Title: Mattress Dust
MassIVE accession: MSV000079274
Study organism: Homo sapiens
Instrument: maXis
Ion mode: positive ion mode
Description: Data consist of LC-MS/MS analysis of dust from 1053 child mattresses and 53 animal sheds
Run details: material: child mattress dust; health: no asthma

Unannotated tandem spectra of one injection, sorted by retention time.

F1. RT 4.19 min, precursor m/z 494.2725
mass | intensity
133.085 | 8
144.075 | 5
491.264 | 8
494.269 | 100

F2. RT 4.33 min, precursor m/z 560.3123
mass | intensity
133.082 | 8
188.100 | 6
560.308 | 100

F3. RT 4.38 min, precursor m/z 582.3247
mass | intensity
144.075 | 5
579.319 | 6
582.322 | 100

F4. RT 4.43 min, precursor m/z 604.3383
mass | intensity
166.091 | 6
188.098 | 6
604.336 | 100

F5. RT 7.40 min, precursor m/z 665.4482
mass | intensity
291.159 | 3
309.171 | 3
423.167 | 2
665.444 | 100

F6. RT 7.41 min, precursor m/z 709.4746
mass | intensity
709.467 | 100

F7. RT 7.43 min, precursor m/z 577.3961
mass | intensity
309.167 | 2
509.240 | 3
577.392 | 100

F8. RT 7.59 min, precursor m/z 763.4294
mass | intensity
287.144 | 4
763.426 | 100

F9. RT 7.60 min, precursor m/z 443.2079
mass | intensity
142.938 | 25
323.257 | 3
363.243 | 9
370.191 | 4
443.205 | 100

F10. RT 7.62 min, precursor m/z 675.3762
mass | intensity
437.186 | 5
675.370 | 100

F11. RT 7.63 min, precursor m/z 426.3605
mass | intensity
95.084 | 6
105.070 | 3
107.087 | 4
109.101 | 9
119.085 | 3
121.102 | 4
123.115 | 6
137.132 | 4
145.102 | 3
147.116 | 3
151.148 | 2
163.148 | 5
307.262 | 100
308.266 | 32
309.269 | 3
419.169 | 3
426.357 | 23

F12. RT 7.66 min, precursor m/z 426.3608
mass | intensity
93.071 | 2
95.085 | 4
97.100 | 2
105.071 | 2
107.084 | 2
109.100 | 4
123.114 | 2
135.116 | 5
307.263 | 100
308.266 | 19
309.270 | 4
383.153 | 2
401.172 | 3
426.358 | 15

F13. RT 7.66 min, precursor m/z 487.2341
mass | intensity
142.939 | 10
365.145 | 22
366.149 | 6
367.281 | 13
383.155 | 18
384.156 | 5
401.165 | 20
402.172 | 4
403.168 | 4
407.278 | 4
419.178 | 41
420.180 | 9
421.169 | 3
437.186 | 21
438.190 | 3
442.193 | 4
487.231 | 100

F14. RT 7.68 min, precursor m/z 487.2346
mass | intensity
142.938 | 12
365.147 | 18
366.147 | 6
367.284 | 5
383.155 | 24
384.161 | 4
401.169 | 20
402.169 | 7
407.272 | 4
419.176 | 37
420.182 | 8
437.189 | 21
438.192 | 5
442.194 | 4
487.230 | 100

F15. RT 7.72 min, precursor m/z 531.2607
mass | intensity
142.938 | 4
411.305 | 17
412.307 | 4
451.295 | 5
452.303 | 4
531.258 | 100

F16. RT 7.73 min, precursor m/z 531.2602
mass | intensity
142.939 | 8
411.305 | 16
412.313 | 4
451.295 | 7
531.258 | 100

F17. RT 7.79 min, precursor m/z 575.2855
mass | intensity
455.333 | 8
575.281 | 100

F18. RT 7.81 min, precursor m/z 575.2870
mass | intensity
455.333 | 7
456.341 | 4
495.322 | 3
496.317 | 3
575.283 | 100

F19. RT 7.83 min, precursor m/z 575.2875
mass | intensity
149.020 | 4
455.329 | 8
456.346 | 3
495.316 | 4
573.386 | 3
575.282 | 100

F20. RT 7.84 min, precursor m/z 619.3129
mass | intensity
239.081 | 2
499.363 | 6
539.353 | 3
619.309 | 100

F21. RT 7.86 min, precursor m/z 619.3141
mass | intensity
499.357 | 7
539.351 | 2
617.374 | 2
619.308 | 100

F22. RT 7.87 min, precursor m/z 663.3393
mass | intensity
543.389 | 5
544.394 | 3
663.333 | 100

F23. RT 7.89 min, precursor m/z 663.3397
mass | intensity
663.334 | 100

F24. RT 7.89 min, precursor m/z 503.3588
mass | intensity
204.042 | 5
397.167 | 5
503.354 | 100

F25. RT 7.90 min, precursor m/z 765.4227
mass | intensity
763.482 | 5
765.418 | 100

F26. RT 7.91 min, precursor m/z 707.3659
mass | intensity
587.414 | 6
707.363 | 100

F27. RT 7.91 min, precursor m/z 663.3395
mass | intensity
177.112 | 5
543.376 | 6
661.392 | 7
663.334 | 100

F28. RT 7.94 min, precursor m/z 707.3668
mass | intensity
587.415 | 4
705.447 | 3
707.362 | 100

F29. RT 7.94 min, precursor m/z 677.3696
mass | intensity
677.367 | 100

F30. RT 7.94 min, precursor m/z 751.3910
mass | intensity
631.441 | 5
751.387 | 100

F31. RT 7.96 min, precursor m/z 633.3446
mass | intensity
127.035 | 5
319.189 | 5
337.203 | 7
629.831 | 7
633.340 | 100

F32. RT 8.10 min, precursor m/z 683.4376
mass | intensity
683.432 | 100

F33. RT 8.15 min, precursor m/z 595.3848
mass | intensity
509.266 | 2
595.380 | 100

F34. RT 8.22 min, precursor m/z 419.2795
mass | intensity
293.134 | 4
297.279 | 20
298.281 | 15
299.281 | 2
333.163 | 2
353.199 | 2
416.371 | 3
417.378 | 3
419.276 | 100

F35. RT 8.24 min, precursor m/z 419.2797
mass | intensity
127.036 | 2
155.067 | 1
171.062 | 4
200.098 | 1
293.136 | 5
297.278 | 11
298.282 | 6
299.285 | 1
415.179 | 1
419.277 | 100

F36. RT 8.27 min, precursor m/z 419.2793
mass | intensity
171.062 | 2
293.137 | 6
297.277 | 10
298.282 | 8
315.218 | 3
377.172 | 2
419.277 | 100

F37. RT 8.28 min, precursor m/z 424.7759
mass | intensity
309.279 | 100
310.278 | 3
385.179 | 7
424.772 | 5

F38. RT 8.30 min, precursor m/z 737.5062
mass | intensity
737.503 | 100

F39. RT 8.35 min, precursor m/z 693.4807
mass | intensity
133.083 | 1
693.476 | 100

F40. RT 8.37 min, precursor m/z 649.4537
mass | intensity
649.327 | 1
649.449 | 100

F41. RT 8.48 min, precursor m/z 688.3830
mass | intensity
105.070 | 14
133.087 | 6
188.095 | 4
199.091 | 5
225.130 | 6
251.142 | 5
257.132 | 4
271.152 | 7
287.147 | 5
332.179 | 6
391.202 | 5
419.234 | 5
463.252 | 5
639.370 | 5
685.374 | 9
686.373 | 4
688.382 | 100

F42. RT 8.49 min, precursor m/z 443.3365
mass | intensity
323.296 | 16
324.299 | 3
385.295 | 4
443.335 | 100

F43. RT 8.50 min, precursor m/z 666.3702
mass | intensity
105.069 | 16
106.072 | 4
144.075 | 7
199.097 | 4
251.146 | 5
271.148 | 5
273.136 | 4
397.223 | 5
405.718 | 3
428.199 | 3
463.253 | 3
663.355 | 3
663.467 | 56
663.872 | 5
664.370 | 6
664.472 | 40
666.367 | 100

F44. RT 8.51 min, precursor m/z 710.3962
mass | intensity
105.071 | 19
133.088 | 7
166.088 | 9
177.110 | 7
210.120 | 5
214.121 | 5
271.146 | 5
287.148 | 8
485.260 | 5
707.403 | 7
707.494 | 31
708.495 | 20
710.392 | 100

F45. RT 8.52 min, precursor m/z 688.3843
mass | intensity
105.070 | 13
106.075 | 2
111.043 | 3
133.090 | 5
155.068 | 3
188.104 | 3
243.123 | 3
271.154 | 3
287.147 | 3
309.157 | 4
329.192 | 3
331.172 | 5
332.173 | 3
353.188 | 3
375.202 | 6
427.218 | 2
507.276 | 3
551.299 | 2
685.375 | 5
686.364 | 4
686.451 | 2
686.877 | 3
688.381 | 100

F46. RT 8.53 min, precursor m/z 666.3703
mass | intensity
105.070 | 13
106.075 | 2
111.042 | 2
155.068 | 2
199.093 | 3
214.116 | 2
227.127 | 2
229.103 | 2
243.120 | 3
271.153 | 4
273.131 | 2
287.147 | 3
331.175 | 2
339.161 | 3
353.190 | 2
375.196 | 4
397.214 | 3
405.206 | 3
419.230 | 4
449.240 | 2
463.245 | 2
551.297 | 3
663.366 | 3
663.466 | 27
663.865 | 4
664.369 | 2
664.468 | 21
666.367 | 100

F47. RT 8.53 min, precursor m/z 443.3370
mass | intensity
309.277 | 32
310.282 | 5
323.293 | 6
324.299 | 5
443.335 | 100

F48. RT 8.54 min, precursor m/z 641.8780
mass | intensity
105.070 | 100
106.073 | 12
133.086 | 10
144.077 | 18
155.063 | 15
188.102 | 11
199.093 | 12
251.139 | 13
271.152 | 16
273.134 | 10
287.146 | 10
301.161 | 11
309.161 | 12
315.180 | 10
317.149 | 11
329.192 | 12
331.161 | 15
331.189 | 9
375.198 | 16
383.207 | 14
391.204 | 12
405.213 | 11
419.226 | 16
427.221 | 9
463.256 | 10
551.305 | 14
595.338 | 10
607.889 | 12

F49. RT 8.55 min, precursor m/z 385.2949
mass | intensity
297.277 | 28
298.281 | 6
324.326 | 3
325.332 | 2
385.293 | 100

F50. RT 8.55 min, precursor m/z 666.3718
mass | intensity
105.070 | 10
106.072 | 6
184.097 | 4
199.093 | 4
243.121 | 3
271.149 | 5
287.149 | 5
331.172 | 3
375.199 | 3
397.208 | 5
405.218 | 5
507.272 | 4
615.343 | 3
639.362 | 4
663.466 | 56
663.857 | 5
664.469 | 29
666.367 | 100

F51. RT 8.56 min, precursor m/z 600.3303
mass | intensity
105.070 | 19
106.073 | 4
111.041 | 3
155.068 | 3
183.098 | 6
199.093 | 5
215.088 | 3
227.125 | 3
243.123 | 7
257.133 | 3
271.151 | 8
287.149 | 7
303.145 | 4
315.176 | 3
331.174 | 9
375.196 | 9
383.193 | 3
391.203 | 3
419.225 | 3
428.205 | 5
429.213 | 4
435.212 | 3
463.251 | 3
547.800 | 3
551.301 | 6
567.291 | 4
598.324 | 3
600.327 | 100
